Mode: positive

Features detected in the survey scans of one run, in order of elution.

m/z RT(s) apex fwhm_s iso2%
496.431 913 8.1e0 14 -
102.510 914 1.2e1 16 -
628.494 915 1.6e1 6 -
746.562 915 1.6e1 10 -
142.998 915 1.3e1 9 -
109.514 915 4.8e0 14 -
782.583 916 1.8e1 7 -
183.961 916 1.7e1 16 -
144.988 916 1.5e1 17 -
282.283 916 1.1e1 11 -
133.930 916 5.5e0 7 -
122.083 916 3.3e0 5 -
521.148 917 1.6e1 6 -
355.065 917 1.4e1 5 -
927.244 918 1.7e1 7 -
427.385 918 1.4e1 22 -
142.098 918 6.1e0 9 -
100.959 919 1.4e1 7 -
540.446 919 1.1e1 16 -
144.982 920 1.0e1 8 -
236.170 920 9.1e0 12 -
187.922 920 6.1e0 6 -
757.561 921 1.6e1 10 -
655.276 921 1.2e1 17 -
108.906 921 7.2e0 8 -
184.932 921 6.1e0 7 -
119.960 921 6.1e0 11 -
482.828 922 1.7e1 10 -
302.895 922 1.3e1 8 -
102.129 922 8.5e0 7 -
354.303 922 8.1e0 5 -
401.291 922 7.1e0 16 -
690.492 923 1.4e1 10 -
408.369 923 1.0e1 9 -
424.370 923 7.1e0 9 -
378.341 923 6.1e0 8 -
663.473 924 8.1e0 8 -
141.960 925 2.0e1 4 -
571.469 925 1.0e1 15 -
527.435 926 1.1e1 11 -
